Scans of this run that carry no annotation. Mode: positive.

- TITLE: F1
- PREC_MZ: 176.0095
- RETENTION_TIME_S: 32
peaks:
(76.999,16)
(77.987,6)
(86.004,30)
(86.997,7)
(87.009,9)
(87.991,7)
(95.010,100)
(95.120,4)
(97.012,8)
(100.982,6)
(104.014,53)
(106.999,8)
(107.987,4)
(108.994,7)
(116.006,60)
(118.001,6)
(125.007,8)
(134.984,4)
(136.955,6)
(137.931,5)
(146.011,26)

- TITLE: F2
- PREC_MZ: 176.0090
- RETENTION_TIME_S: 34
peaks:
(77.006,10)
(79.019,8)
(86.002,28)
(86.077,5)
(92.108,8)
(95.009,100)
(96.870,4)
(97.002,5)
(104.012,44)
(107.016,6)
(116.005,58)
(118.994,5)
(119.923,2)
(125.012,25)
(146.005,8)

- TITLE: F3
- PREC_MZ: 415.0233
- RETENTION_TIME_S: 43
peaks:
(74.973,6)
(94.983,5)
(116.072,9)
(116.970,10)
(127.997,7)
(134.980,95)
(136.990,6)
(142.085,6)
(145.011,10)
(152.990,100)
(155.001,31)
(155.043,7)
(163.026,32)
(170.997,22)
(173.014,29)
(180.978,5)
(187.009,6)
(191.022,38)
(197.951,5)
(198.991,13)
(205.019,13)
(215.003,10)
(215.981,7)
(217.013,6)
(220.075,7)
(223.030,6)
(233.015,59)
(235.005,5)
(251.027,55)
(258.992,7)
(277.001,59)
(295.015,68)
(296.021,11)
(316.039,5)
(337.006,22)
(355.017,13)

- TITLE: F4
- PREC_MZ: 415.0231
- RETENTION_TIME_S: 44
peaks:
(114.092,7)
(116.071,15)
(116.963,12)
(134.979,91)
(136.989,10)
(137.925,6)
(152.989,100)
(155.000,49)
(159.005,11)
(163.019,7)
(170.999,50)
(173.014,54)
(178.003,7)
(186.988,8)
(188.003,9)
(189.005,6)
(191.023,25)
(198.992,13)
(200.969,7)
(205.016,13)
(215.986,6)
(223.029,8)
(230.996,6)
(233.017,53)
(234.020,14)
(240.969,10)
(246.990,7)
(251.028,39)
(258.992,33)
(265.012,6)
(277.005,75)
(278.005,17)
(295.016,75)
(295.982,8)
(296.014,7)
(337.013,16)

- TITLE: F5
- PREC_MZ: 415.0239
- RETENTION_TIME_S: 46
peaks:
(88.939,16)
(116.966,12)
(127.005,7)
(128.985,5)
(134.978,71)
(142.971,6)
(145.018,15)
(150.976,5)
(152.941,4)
(152.990,76)
(153.989,8)
(155.003,6)
(155.999,6)
(164.937,5)
(171.001,24)
(173.015,29)
(180.979,11)
(185.914,6)
(187.019,7)
(191.023,15)
(198.986,13)
(205.018,24)
(215.005,15)
(216.999,5)
(220.974,7)
(223.031,11)
(233.018,61)
(251.027,41)
(256.192,8)
(258.998,21)
(265.002,15)
(277.005,61)
(295.018,100)
(296.017,5)
(337.008,8)
(355.022,13)

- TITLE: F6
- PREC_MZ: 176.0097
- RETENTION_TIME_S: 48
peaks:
(76.994,9)
(86.004,62)
(86.992,18)
(87.064,9)
(95.007,36)
(96.958,5)
(97.005,14)
(104.014,67)
(107.001,9)
(116.006,100)
(116.081,7)
(116.980,6)
(119.987,10)
(125.013,7)
(137.002,7)

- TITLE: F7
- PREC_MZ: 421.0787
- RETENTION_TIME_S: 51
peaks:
(133.991,5)
(134.983,8)
(140.007,6)
(158.012,12)
(161.030,4)
(172.026,5)
(174.051,5)
(186.059,3)
(200.028,3)
(222.226,4)
(226.058,5)
(237.062,3)
(245.048,4)
(247.046,10)
(255.070,11)
(263.073,3)
(265.057,27)
(273.073,4)
(274.080,4)
(282.989,9)
(283.062,100)
(284.067,12)
(291.095,2)
(297.033,9)
(301.005,3)
(301.073,38)
(301.123,3)
(325.060,13)
(343.068,37)
(344.076,9)
(361.082,16)

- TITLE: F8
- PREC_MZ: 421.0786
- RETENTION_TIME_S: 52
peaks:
(121.993,3)
(122.989,4)
(152.991,6)
(158.011,5)
(159.005,6)
(159.999,4)
(237.057,7)
(247.041,20)
(265.052,39)
(269.085,6)
(273.063,3)
(282.982,4)
(283.009,8)
(283.060,100)
(284.046,4)
(284.074,14)
(285.080,5)
(286.058,4)
(297.048,10)
(301.018,3)
(301.073,53)
(302.079,14)
(311.080,3)
(325.059,9)
(343.071,82)
(344.069,11)
(356.354,6)
(358.243,3)
(361.078,15)

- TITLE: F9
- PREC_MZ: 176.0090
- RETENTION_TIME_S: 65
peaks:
(79.022,9)
(86.003,13)
(87.001,5)
(95.010,100)
(95.998,6)
(100.935,3)
(104.012,29)
(105.010,5)
(106.998,5)
(116.005,12)
(116.991,5)
(125.009,16)
(146.009,14)
(147.002,6)

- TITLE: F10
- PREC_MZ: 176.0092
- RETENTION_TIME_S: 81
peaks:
(76.995,8)
(86.002,12)
(87.997,9)
(89.994,10)
(94.979,7)
(95.009,100)
(96.015,6)
(97.007,11)
(103.985,8)
(104.014,67)
(116.007,9)
(116.996,8)
(125.012,10)
(146.010,19)

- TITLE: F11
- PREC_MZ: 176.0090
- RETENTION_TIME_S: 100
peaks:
(76.993,5)
(77.983,6)
(86.004,25)
(86.996,9)
(89.978,10)
(95.010,100)
(95.116,7)
(95.999,7)
(104.014,52)
(107.000,8)
(115.902,5)
(116.004,28)
(116.038,4)
(129.004,4)
(146.009,12)
(156.983,5)

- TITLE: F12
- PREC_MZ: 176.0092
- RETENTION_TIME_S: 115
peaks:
(76.997,31)
(86.004,91)
(86.991,6)
(87.996,6)
(89.974,8)
(95.009,100)
(104.013,46)
(106.999,10)
(116.006,69)
(116.992,7)
(125.012,22)
(137.004,6)
(138.974,5)
(146.014,11)

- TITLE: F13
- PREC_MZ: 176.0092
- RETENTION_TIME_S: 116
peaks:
(74.974,3)
(78.997,6)
(86.003,33)
(86.994,10)
(94.970,4)
(95.009,100)
(96.005,20)
(97.002,4)
(97.998,4)
(102.942,2)
(104.014,53)
(104.138,3)
(106.998,4)
(113.010,6)
(116.005,23)
(116.996,7)
(118.009,3)
(137.002,4)
(141.077,2)
(146.007,9)
(147.008,5)
(168.854,2)

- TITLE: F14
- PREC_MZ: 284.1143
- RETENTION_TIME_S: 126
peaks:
(79.015,45)
(81.029,9)
(97.029,40)
(115.057,8)
(125.024,100)
(126.029,7)
(126.051,4)
(127.039,4)
(152.031,5)
(199.030,6)
(216.978,4)
(222.026,10)
(223.144,7)
(224.092,7)
(250.107,8)
(277.993,5)

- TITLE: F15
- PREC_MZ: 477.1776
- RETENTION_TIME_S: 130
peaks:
(129.053,12)
(135.045,24)
(137.052,17)
(161.063,14)
(171.045,15)
(179.090,12)
(185.103,12)
(189.081,22)
(197.089,17)
(205.084,17)
(221.052,19)
(222.026,15)
(226.935,12)
(227.071,16)
(235.068,13)
(239.109,21)
(243.116,16)
(247.100,17)
(267.100,20)
(281.087,13)
(287.093,13)
(311.095,12)
(315.090,13)
(345.143,13)
(352.964,12)
(355.114,13)
(369.151,18)
(372.156,13)
(388.129,15)
(413.162,16)
(415.138,22)
(441.152,40)
(454.232,16)
(459.168,100)
(460.129,14)
(460.168,37)

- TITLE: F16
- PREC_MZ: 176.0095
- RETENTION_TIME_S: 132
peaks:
(77.001,14)
(86.003,38)
(86.999,9)
(87.926,4)
(90.859,4)
(95.010,100)
(96.001,10)
(99.008,9)
(104.014,62)
(106.999,5)
(116.005,60)
(125.011,8)
(146.011,12)

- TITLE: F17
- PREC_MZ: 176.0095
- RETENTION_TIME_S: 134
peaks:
(76.999,10)
(77.986,8)
(86.004,77)
(86.993,8)
(94.866,5)
(95.009,100)
(95.999,25)
(98.984,6)
(104.011,28)
(106.999,11)
(116.006,72)
(117.002,14)
(120.966,7)
(121.098,4)
(125.011,17)
(138.976,8)
(146.008,26)
(170.988,6)

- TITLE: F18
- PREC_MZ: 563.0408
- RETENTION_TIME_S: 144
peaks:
(176.984,15)
(187.028,3)
(188.072,3)
(194.998,9)
(213.007,19)
(231.019,61)
(232.027,4)
(244.988,4)
(255.006,10)
(255.101,3)
(263.010,5)
(273.014,23)
(273.333,3)
(285.008,10)
(291.021,42)
(303.020,19)
(321.031,49)
(322.034,4)
(329.002,6)
(333.019,3)
(339.040,100)
(340.046,18)
(341.034,4)
(347.004,13)
(363.018,8)
(365.020,15)
(366.028,3)
(381.035,51)
(382.037,4)
(382.079,3)
(399.052,8)
(400.052,3)
(407.014,24)
(424.189,3)
(425.024,29)
(443.033,10)

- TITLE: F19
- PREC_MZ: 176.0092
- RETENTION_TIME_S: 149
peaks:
(76.997,6)
(77.986,6)
(79.021,6)
(86.003,22)
(86.994,27)
(95.009,100)
(95.097,8)
(96.001,19)
(97.001,11)
(98.008,7)
(102.952,4)
(104.013,28)
(105.011,10)
(106.995,7)
(107.139,6)
(108.995,11)
(109.990,11)
(116.006,37)
(117.970,3)
(125.005,8)
(146.009,11)

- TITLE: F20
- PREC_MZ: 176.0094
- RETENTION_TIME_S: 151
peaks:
(72.992,5)
(77.985,3)
(86.003,36)
(87.004,8)
(95.009,100)
(96.006,8)
(103.956,2)
(104.014,25)
(104.138,2)
(105.018,5)
(106.998,9)
(107.987,2)
(108.063,2)
(108.129,2)
(116.004,16)
(116.046,4)
(118.952,4)
(120.965,2)
(125.012,10)
(130.880,1)
(146.008,3)

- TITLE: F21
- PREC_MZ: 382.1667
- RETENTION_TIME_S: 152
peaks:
(103.054,2)
(117.056,2)
(130.064,9)
(145.052,7)
(146.055,2)
(158.060,26)
(159.064,4)
(160.075,1)
(173.047,7)
(174.053,2)
(186.050,1)
(188.070,100)
(189.075,14)
(216.103,3)
(244.097,32)
(245.099,3)
(364.149,2)
(382.167,17)

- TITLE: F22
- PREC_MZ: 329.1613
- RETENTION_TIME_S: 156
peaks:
(105.066,1)
(117.056,1)
(118.062,1)
(130.063,8)
(131.067,1)
(145.052,9)
(146.055,2)
(158.060,44)
(159.062,4)
(164.005,1)
(173.048,11)
(174.054,3)
(188.071,100)
(189.074,23)
(196.179,1)
(310.161,1)
(329.162,12)

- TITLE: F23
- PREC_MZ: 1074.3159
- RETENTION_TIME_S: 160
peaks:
(269.081,2)
(293.081,1)
(307.096,3)
(311.092,36)
(312.096,7)
(335.092,30)
(336.095,7)
(353.103,100)
(354.106,17)
(355.108,2)
(372.078,4)
(381.084,1)
(548.126,5)
(548.625,2)

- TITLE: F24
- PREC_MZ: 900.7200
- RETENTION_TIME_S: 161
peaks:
(293.082,2)
(307.067,1)
(311.094,7)
(312.094,2)
(335.091,11)
(336.091,2)
(349.032,1)
(351.065,6)
(353.103,3)
(360.076,6)
(363.076,3)
(364.068,1)
(367.055,1)
(371.996,1)
(372.078,71)
(372.241,1)
(373.077,5)
(374.078,1)
(381.080,18)
(390.085,2)
(391.044,2)
(403.074,8)
(404.072,2)
(409.065,5)
(427.073,8)
(428.059,2)
(445.081,5)
(547.993,1)
(548.061,3)
(548.128,100)
(548.630,67)
(548.835,2)
(549.132,19)
(549.634,4)
(550.131,3)
(701.131,2)

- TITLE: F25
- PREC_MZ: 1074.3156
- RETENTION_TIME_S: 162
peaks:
(269.080,1)
(293.084,2)
(307.098,2)
(311.093,40)
(312.096,7)
(335.092,34)
(336.095,6)
(337.096,1)
(353.104,100)
(354.108,19)
(355.111,2)
(372.079,5)
(381.084,2)
(548.128,6)
(548.629,2)

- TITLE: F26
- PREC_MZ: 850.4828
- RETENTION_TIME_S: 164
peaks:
(84.080,10)
(112.076,2)
(114.066,3)
(120.082,4)
(125.073,2)
(126.094,3)
(127.075,2)
(140.081,5)
(166.133,2)
(167.120,13)
(195.084,2)
(195.116,29)
(196.116,5)
(230.142,2)
(254.163,12)
(257.123,2)
(269.147,3)
(292.187,4)
(302.163,2)
(306.160,7)
(308.138,3)
(308.176,14)
(309.167,3)
(320.176,14)
(322.190,16)
(334.190,44)
(335.195,7)
(337.183,2)
(372.224,5)
(434.244,7)
(451.286,3)
(507.267,2)
(598.344,2)
(711.432,4)
(808.008,7)
(850.487,100)

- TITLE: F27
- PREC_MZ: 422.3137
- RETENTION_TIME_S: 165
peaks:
(81.071,10)
(91.055,10)
(95.085,8)
(96.094,9)
(97.095,7)
(107.084,8)
(109.104,20)
(113.096,8)
(119.087,10)
(127.076,9)
(131.081,15)
(133.100,15)
(135.118,23)
(137.096,8)
(147.118,13)
(149.135,11)
(155.107,33)
(165.126,18)
(173.119,21)
(179.084,9)
(179.143,12)
(183.130,12)
(192.179,8)
(204.119,9)
(206.096,8)
(221.149,8)
(229.145,27)
(252.171,9)
(262.056,9)
(269.175,100)
(270.181,43)
(277.220,35)
(295.237,10)
(351.258,29)
(352.252,13)
(369.264,14)

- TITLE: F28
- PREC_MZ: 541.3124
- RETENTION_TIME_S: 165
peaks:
(82.983,3)
(85.061,3)
(97.029,4)
(97.078,4)
(100.053,4)
(113.070,3)
(120.047,3)
(123.047,3)
(125.134,3)
(131.050,3)
(140.070,3)
(141.065,100)
(142.071,10)
(145.064,3)
(159.077,4)
(160.078,4)
(162.983,3)
(185.102,3)
(193.158,3)
(200.075,3)
(203.121,3)
(230.136,5)
(241.120,3)
(254.077,3)
(291.190,3)
(329.163,3)
(332.249,3)
(339.196,8)
(340.163,4)
(341.214,3)
(346.157,4)
(357.198,5)
(395.241,3)
(398.175,3)
(491.927,3)
(541.319,80)

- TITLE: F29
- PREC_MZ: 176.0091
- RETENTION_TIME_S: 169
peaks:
(77.988,4)
(86.003,29)
(86.991,7)
(95.010,100)
(95.032,6)
(95.059,4)
(96.009,13)
(103.087,3)
(103.984,5)
(104.015,27)
(116.007,47)
(116.105,4)
(116.996,10)
(118.947,3)
(118.995,4)
(125.012,20)
(138.106,2)
(145.956,4)
(146.006,14)

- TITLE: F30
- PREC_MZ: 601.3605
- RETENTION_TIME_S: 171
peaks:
(84.079,83)
(110.069,8)
(112.078,9)
(120.081,36)
(121.071,10)
(150.093,11)
(202.086,8)
(219.144,8)
(229.157,7)
(233.165,17)
(245.175,11)
(261.161,9)
(270.007,11)
(284.690,9)
(323.104,8)
(326.113,11)
(329.221,7)
(331.200,11)
(341.209,100)
(342.223,9)
(358.240,13)
(359.125,8)
(366.694,13)
(372.232,71)
(375.725,8)
(380.242,7)
(421.086,10)
(460.280,75)
(461.292,9)
(501.209,8)
(514.615,8)
(529.463,9)
(573.293,8)
(582.422,9)
(584.294,8)
(601.357,19)

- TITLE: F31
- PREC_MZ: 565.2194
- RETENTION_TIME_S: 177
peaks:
(103.054,20)
(104.058,2)
(105.044,1)
(131.049,100)
(132.052,9)
(149.069,2)
(179.082,1)
(191.083,1)
(195.078,1)
(197.092,1)
(203.072,2)
(209.096,1)
(251.104,1)
(269.115,5)
(353.265,1)
(357.150,3)
(399.158,1)
(400.165,1)
(417.167,17)
(418.178,4)
(435.178,2)
(547.216,13)
(548.212,2)
(549.215,1)
(565.219,17)

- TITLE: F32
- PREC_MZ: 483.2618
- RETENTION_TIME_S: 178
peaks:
(79.053,3)
(83.049,5)
(119.048,3)
(119.086,6)
(126.100,3)
(131.084,5)
(133.098,4)
(135.086,2)
(137.095,4)
(138.098,2)
(139.038,7)
(139.075,3)
(147.079,17)
(151.077,3)
(151.110,5)
(161.096,5)
(163.097,2)
(163.114,2)
(165.090,26)
(168.077,5)
(169.085,3)
(175.074,7)
(176.081,8)
(179.103,6)
(193.084,4)
(194.093,3)
(207.100,61)
(208.108,99)
(209.113,7)
(278.196,3)
(303.195,100)
(304.198,24)
(321.158,3)
(321.207,40)
(322.205,6)
(398.675,5)

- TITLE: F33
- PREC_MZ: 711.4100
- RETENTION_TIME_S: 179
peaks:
(71.083,9)
(133.053,11)
(138.088,18)
(141.054,18)
(145.084,10)
(147.120,9)
(153.101,9)
(158.058,8)
(171.123,16)
(177.083,9)
(185.134,9)
(187.146,22)
(188.154,11)
(199.115,9)
(201.088,10)
(211.151,11)
(233.163,9)
(245.171,11)
(267.120,9)
(273.136,9)
(273.186,8)
(275.173,9)
(297.125,10)
(311.093,14)
(342.941,11)
(349.204,9)
(357.088,9)
(363.215,100)
(364.217,27)
(377.171,10)
(412.201,9)
(428.249,8)
(429.219,13)
(502.081,11)
(626.269,9)
(711.419,28)

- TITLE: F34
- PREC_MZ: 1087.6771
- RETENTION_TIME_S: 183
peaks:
(84.080,54)
(86.096,8)
(112.078,6)
(116.106,10)
(120.080,14)
(130.085,9)
(140.071,11)
(156.139,5)
(174.149,19)
(208.132,14)
(225.157,8)
(227.177,13)
(233.164,9)
(255.168,16)
(261.165,7)
(263.177,12)
(285.219,25)
(291.168,5)
(313.211,22)
(314.224,6)
(321.218,17)
(349.214,7)
(355.208,6)
(372.230,23)
(373.235,7)
(402.242,12)
(444.275,4)
(460.279,11)
(462.301,4)
(487.332,7)
(515.326,58)
(516.332,17)
(545.367,5)
(573.303,4)
(573.366,100)
(574.375,25)

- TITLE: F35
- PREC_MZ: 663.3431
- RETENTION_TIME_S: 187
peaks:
(84.047,9)
(84.080,68)
(105.050,12)
(120.081,33)
(167.075,10)
(169.092,13)
(186.113,29)
(204.028,8)
(207.101,20)
(225.168,10)
(233.159,10)
(281.142,10)
(297.182,33)
(306.233,9)
(314.155,10)
(315.170,15)
(316.170,29)
(325.170,25)
(326.182,19)
(333.181,43)
(350.271,11)
(355.195,15)
(361.179,31)
(362.178,13)
(372.227,12)
(385.198,21)
(456.248,10)
(461.095,10)
(471.263,12)
(472.249,26)
(505.256,9)
(567.309,12)
(568.298,10)
(585.328,100)
(586.329,50)
(630.278,8)

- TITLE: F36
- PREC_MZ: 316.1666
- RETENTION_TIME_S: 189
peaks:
(105.048,2)
(134.059,9)
(135.060,2)
(149.046,5)
(150.051,2)
(159.054,3)
(160.036,2)
(160.071,2)
(161.072,2)
(162.048,4)
(163.050,2)
(173.058,3)
(175.049,2)
(176.058,11)
(177.066,20)
(185.058,5)
(188.081,13)
(189.066,16)
(190.068,4)
(191.044,2)
(191.088,2)
(201.052,4)
(203.079,8)
(204.077,23)
(215.082,4)
(216.077,55)
(217.081,9)
(231.095,2)
(243.076,2)
(244.072,87)
(245.075,8)
(245.127,15)
(259.096,66)
(260.103,22)
(261.104,4)
(316.167,100)

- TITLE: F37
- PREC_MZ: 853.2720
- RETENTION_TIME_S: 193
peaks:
(84.081,11)
(105.063,10)
(120.063,13)
(135.117,10)
(139.112,12)
(149.131,11)
(163.084,13)
(175.077,13)
(183.118,10)
(211.109,8)
(301.128,11)
(305.084,8)
(307.076,10)
(331.192,8)
(354.111,9)
(364.234,8)
(381.132,81)
(382.138,12)
(391.110,12)
(392.098,9)
(409.130,100)
(410.141,45)
(417.093,10)
(426.222,20)
(427.146,96)
(427.221,19)
(428.141,39)
(451.160,8)
(457.033,10)
(481.248,9)
(491.244,10)
(507.835,8)
(522.140,8)
(626.342,10)
(641.230,8)
(741.375,10)

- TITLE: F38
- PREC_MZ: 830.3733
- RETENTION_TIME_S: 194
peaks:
(93.071,23)
(95.086,12)
(107.071,11)
(107.087,16)
(125.095,11)
(147.083,10)
(149.101,9)
(182.045,100)
(183.027,10)
(209.137,9)
(212.071,7)
(242.092,7)
(279.128,8)
(287.114,9)
(295.223,12)
(311.084,7)
(323.189,8)
(369.181,10)
(404.194,8)
(404.242,94)
(405.251,18)
(409.127,30)
(413.256,11)
(427.137,16)
(450.312,11)
(467.337,12)
(470.265,9)
(485.218,15)
(487.322,10)
(493.081,9)
(494.104,7)
(570.147,8)
(606.144,9)
(617.223,8)
(753.393,9)
(813.911,7)

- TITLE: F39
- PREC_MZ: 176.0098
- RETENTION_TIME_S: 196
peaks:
(74.007,5)
(77.970,8)
(86.003,28)
(86.067,4)
(86.992,9)
(89.058,3)
(92.939,5)
(94.954,7)
(95.009,100)
(96.010,9)
(97.997,3)
(100.978,5)
(104.015,80)
(105.008,6)
(107.003,8)
(109.990,6)
(115.871,3)
(115.990,15)
(116.006,25)
(117.005,7)
(120.962,5)
(125.010,9)
(137.000,4)
(145.958,6)
(146.006,11)

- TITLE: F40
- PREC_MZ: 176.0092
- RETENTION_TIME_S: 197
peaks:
(80.999,6)
(85.972,3)
(86.004,47)
(86.108,2)
(94.983,4)
(95.010,100)
(95.130,3)
(97.008,10)
(97.999,3)
(102.957,5)
(104.014,45)
(107.001,5)
(107.991,3)
(108.010,4)
(116.006,22)
(117.006,3)
(125.011,10)
(146.007,6)

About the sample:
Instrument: Maxis II HD Bruker q-TOF
Preparation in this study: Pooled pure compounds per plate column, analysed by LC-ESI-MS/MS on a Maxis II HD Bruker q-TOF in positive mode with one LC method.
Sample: run type: standard; material: 5-(hydroxymethyl)furan-2-carboxylic acid
Dataset: NIH NGC Natural Products 2406 Standards analyzed by untargeted LC-MS/MS in positive ionization mode - part 1
